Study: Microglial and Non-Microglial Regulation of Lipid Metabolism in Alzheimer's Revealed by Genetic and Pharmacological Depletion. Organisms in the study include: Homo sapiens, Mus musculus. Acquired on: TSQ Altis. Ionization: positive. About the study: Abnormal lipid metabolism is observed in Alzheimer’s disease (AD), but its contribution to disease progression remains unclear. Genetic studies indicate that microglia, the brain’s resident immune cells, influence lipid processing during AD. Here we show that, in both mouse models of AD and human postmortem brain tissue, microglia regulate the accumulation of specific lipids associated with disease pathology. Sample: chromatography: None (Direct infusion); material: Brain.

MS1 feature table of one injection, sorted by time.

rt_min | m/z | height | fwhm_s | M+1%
0.61 | 642.4 | 4.8e5 | 6 | -
0.61 | 549.3 | 4.7e5 | 20 | -
0.61 | 697.8 | 4.5e5 | 7 | -
0.61 | 535.1 | 4.5e5 | 6 | -
0.61 | 551.8 | 4.3e5 | 18 | -
0.61 | 615.4 | 4.3e5 | 7 | -
0.61 | 800.8 | 4.1e5 | 4 | -
0.61 | 643.1 | 4.1e5 | 12 | -
0.61 | 588.0 | 4.1e5 | 10 | 56
0.61 | 969.7 | 4.0e5 | 17 | -
0.62 | 573.4 | 1.1e6 | 14 | -
0.62 | 571.3 | 6.5e5 | 6 | 57
0.62 | 572.5 | 6.2e5 | 6 | -
0.62 | 780.0 | 6.2e5 | 6 | -
0.62 | 858.1 | 5.5e5 | 5 | -
0.62 | 605.4 | 5.1e5 | 11 | -
0.62 | 606.7 | 5.1e5 | 8 | -
0.62 | 550.2 | 5.0e5 | 9 | -
0.62 | 630.5 | 4.6e5 | 11 | -
0.62 | 870.0 | 4.2e5 | 14 | -
0.63 | 576.6 | 5.5e5 | 17 | -
0.63 | 877.3 | 5.2e5 | 15 | 85
0.63 | 621.5 | 4.7e5 | 6 | -
0.63 | 629.6 | 4.6e5 | 14 | -
0.63 | 952.6 | 4.5e5 | 19 | -
0.63 | 653.8 | 4.3e5 | 10 | -
0.63 | 670.8 | 4.3e5 | 7 | -
0.63 | 648.9 | 4.2e5 | 7 | -
0.64 | 534.9 | 6.1e5 | 10 | -
0.64 | 718.4 | 5.7e5 | 21 | -
0.64 | 906.5 | 5.1e5 | 269 | 76
0.64 | 710.6 | 5.0e5 | 10 | -
0.64 | 881.5 | 4.7e5 | 280 | -
0.64 | 553.0 | 4.6e5 | 25 | -
0.64 | 713.4 | 4.4e5 | 23 | -
0.64 | 654.8 | 4.1e5 | 7 | -
0.64 | 989.7 | 3.9e5 | 277 | -
0.64 | 874.3 | 3.9e5 | 11 | -
0.64 | 725.3 | 5.6e5 | 9 | -
0.64 | 687.1 | 5.5e5 | 14 | -
0.64 | 892.4 | 4.5e5 | 20 | 72
0.64 | 624.2 | 4.1e5 | 19 | -
0.64 | 961.9 | 4.1e5 | 10 | -
0.64 | 963.5 | 4.0e5 | 36 | -
0.64 | 884.4 | 4.0e5 | 9 | -
0.65 | 804.5 | 1.5e6 | 15 | -
0.65 | 806.5 | 1.2e6 | 6 | -
0.65 | 701.9 | 5.0e5 | 5 | -
0.65 | 718.9 | 4.3e5 | 17 | -
0.65 | 627.3 | 4.0e5 | 7 | -
0.65 | 619.2 | 3.9e5 | 11 | -
0.65 | 508.7 | 3.9e5 | 4 | -
0.66 | 734.5 | 7.2e5 | 8 | -
0.66 | 551.0 | 5.7e5 | 6 | -
0.66 | 585.1 | 5.0e5 | 15 | -
0.66 | 583.6 | 4.3e5 | 11 | -
0.66 | 927.9 | 3.9e5 | 9 | -
0.66 | 903.7 | 3.9e5 | 268 | -
0.67 | 575.5 | 7.1e5 | 7 | -
0.67 | 745.6 | 6.1e5 | 6 | -
0.67 | 912.9 | 5.8e5 | 3 | -
0.67 | 714.7 | 4.7e5 | 3 | -
0.67 | 565.8 | 4.5e5 | 3 | -
0.67 | 664.6 | 4.1e5 | 13 | -
0.68 | 760.4 | 1.9e6 | 4 | -
0.68 | 762.5 | 8.2e5 | 17 | -
0.68 | 764.1 | 5.8e5 | 5 | -
0.68 | 846.7 | 5.4e5 | 4 | -
0.68 | 870.9 | 4.8e5 | 11 | -
0.68 | 873.5 | 4.6e5 | 30 | -
0.68 | 618.3 | 4.5e5 | 20 | -
0.68 | 915.8 | 4.3e5 | 5 | -
0.68 | 678.4 | 4.1e5 | 10 | -
0.68 | 584.6 | 4.0e5 | 5 | -
0.68 | 966.9 | 3.9e5 | 3 | -
0.69 | 554.9 | 7.7e5 | 3 | -
0.69 | 786.8 | 6.5e5 | 2 | -
0.69 | 553.9 | 5.3e5 | 16 | -
0.69 | 516.1 | 4.9e5 | 33 | -
0.69 | 598.5 | 4.8e5 | 26 | -
0.69 | 807.0 | 4.4e5 | 5 | -
0.69 | 635.7 | 4.2e5 | 6 | -
0.69 | 942.8 | 4.0e5 | 271 | -
0.69 | 754.1 | 8.3e5 | 9 | -
0.69 | 609.8 | 6.6e5 | 15 | -
0.69 | 613.0 | 5.5e5 | 14 | -
0.69 | 750.1 | 5.2e5 | 9 | -
0.69 | 663.6 | 4.8e5 | 8 | -
0.69 | 634.4 | 4.7e5 | 12 | -
0.69 | 615.0 | 4.5e5 | 20 | -
0.69 | 867.0 | 4.4e5 | 5 | -
0.69 | 642.7 | 4.1e5 | 12 | -
0.69 | 862.3 | 4.0e5 | 14 | -
0.69 | 882.5 | 4.0e5 | 22 | -
0.70 | 961.6 | 7.7e5 | 3 | 72
0.70 | 550.5 | 6.4e5 | 20 | -
0.70 | 852.9 | 5.0e5 | 23 | -
0.70 | 659.5 | 4.7e5 | 9 | -
0.70 | 883.2 | 4.6e5 | 6 | -
0.70 | 608.5 | 4.2e5 | 8 | -
0.70 | 940.4 | 4.1e5 | 21 | -
0.70 | 872.7 | 4.1e5 | 13 | -
0.70 | 687.5 | 4.0e5 | 10 | -
0.70 | 956.5 | 3.9e5 | 35 | -
0.71 | 778.5 | 8.1e5 | 16 | -
0.71 | 753.0 | 5.6e5 | 4 | -
0.71 | 830.3 | 5.5e5 | 9 | -
0.71 | 826.4 | 5.2e5 | 285 | -
0.71 | 552.0 | 4.3e5 | 6 | -
0.71 | 868.5 | 4.0e5 | 15 | -
0.71 | 591.7 | 3.9e5 | 4 | -
0.72 | 579.1 | 7.1e5 | 6 | -
0.72 | 580.1 | 5.8e5 | 29 | -
0.72 | 763.2 | 5.3e5 | 12 | -
0.72 | 699.0 | 5.3e5 | 13 | 65
0.72 | 759.8 | 5.2e5 | 5 | -
0.72 | 913.7 | 5.2e5 | 276 | -
0.72 | 773.1 | 4.4e5 | 9 | -
0.72 | 733.4 | 4.4e5 | 21 | -
0.72 | 526.7 | 4.3e5 | 11 | -
0.72 | 880.8 | 4.0e5 | 10 | -
0.72 | 965.4 | 3.9e5 | 14 | -
0.72 | 667.5 | 3.9e5 | 7 | -
0.73 | 661.4 | 7.3e5 | 14 | -
0.73 | 730.5 | 6.1e5 | 15 | -
0.73 | 747.7 | 5.5e5 | 7 | -
0.73 | 513.2 | 4.9e5 | 41 | -
0.73 | 684.4 | 4.8e5 | 26 | -
0.73 | 550.0 | 4.6e5 | 6 | -
0.73 | 864.5 | 4.4e5 | 24 | -
0.73 | 898.5 | 4.4e5 | 19 | -
0.73 | 629.1 | 4.1e5 | 5 | -
0.74 | 931.8 | 1.3e6 | 2 | -
0.74 | 608.2 | 7.8e5 | 4 | -
0.74 | 589.4 | 7.1e5 | 16 | -
0.74 | 807.6 | 6.1e5 | 18 | -
0.74 | 734.1 | 6.0e5 | 4 | -
0.74 | 846.4 | 5.1e5 | 3 | -
0.74 | 933.8 | 4.8e5 | 11 | -
0.74 | 534.9 | 4.4e5 | 17 | -
0.74 | 648.9 | 4.3e5 | 8 | -
0.74 | 703.5 | 4.3e5 | 11 | -
0.74 | 658.9 | 4.3e5 | 6 | -
0.74 | 867.5 | 4.2e5 | 7 | -
0.74 | 863.4 | 4.1e5 | 16 | -
0.74 | 646.8 | 4.0e5 | 8 | -
0.74 | 511.4 | 3.9e5 | 9 | -
0.74 | 705.1 | 5.9e5 | 12 | -
0.74 | 708.9 | 5.8e5 | 6 | -
0.74 | 594.2 | 5.1e5 | 19 | -
0.74 | 662.0 | 4.6e5 | 8 | -
0.74 | 821.0 | 4.5e5 | 13 | -
0.74 | 590.8 | 4.5e5 | 7 | -
0.74 | 871.5 | 4.4e5 | 10 | -
0.74 | 923.7 | 4.0e5 | 4 | -
0.74 | 977.5 | 4.0e5 | 19 | -
0.74 | 942.4 | 4.0e5 | 18 | -
0.75 | 772.5 | 7.5e5 | 286 | -
0.75 | 857.6 | 7.4e5 | 12 | -
0.75 | 778.2 | 6.1e5 | 14 | -
0.75 | 628.1 | 5.4e5 | 14 | -
0.75 | 601.1 | 4.9e5 | 274 | -
0.75 | 751.3 | 4.8e5 | 9 | -
0.75 | 574.8 | 4.7e5 | 3 | -
0.75 | 953.4 | 4.5e5 | 14 | -
0.75 | 936.6 | 4.3e5 | 24 | -
0.75 | 626.9 | 4.2e5 | 9 | -
0.76 | 692.4 | 1.7e6 | 14 | -
0.76 | 691.5 | 7.4e5 | 5 | -
0.76 | 975.2 | 6.7e5 | 7 | -
0.76 | 563.4 | 5.3e5 | 3 | -
0.76 | 854.1 | 4.6e5 | 5 | -
0.76 | 597.1 | 4.5e5 | 19 | -
0.76 | 615.4 | 4.4e5 | 267 | -
0.76 | 537.3 | 4.4e5 | 11 | -
0.76 | 573.1 | 4.3e5 | 4 | -
0.76 | 645.0 | 4.1e5 | 12 | -
0.76 | 904.9 | 4.1e5 | 8 | -
0.76 | 520.8 | 4.0e5 | 7 | -
0.76 | 720.4 | 4.0e5 | 11 | -
0.76 | 578.3 | 4.0e5 | 19 | -
0.77 | 633.5 | 6.7e5 | 18 | -
0.77 | 617.7 | 5.5e5 | 8 | -
0.77 | 785.1 | 4.9e5 | 4 | -
0.77 | 927.3 | 4.5e5 | 4 | -
0.77 | 877.2 | 4.3e5 | 11 | -
0.77 | 885.5 | 4.1e5 | 33 | -
0.78 | 824.2 | 6.1e5 | 3 | -
0.78 | 678.9 | 6.1e5 | 4 | -
0.78 | 825.7 | 6.1e5 | 14 | -
0.78 | 824.9 | 5.9e5 | 11 | -
0.78 | 869.7 | 5.0e5 | 11 | -
0.78 | 599.7 | 4.0e5 | 11 | -
0.78 | 555.3 | 4.0e5 | 20 | -
0.79 | 636.3 | 7.5e5 | 12 | -
0.79 | 637.2 | 7.4e5 | 16 | -
0.79 | 877.6 | 6.0e5 | 12 | -
0.79 | 589.0 | 5.3e5 | 7 | -
0.79 | 640.3 | 5.1e5 | 17 | -
0.79 | 874.1 | 4.2e5 | 5 | -
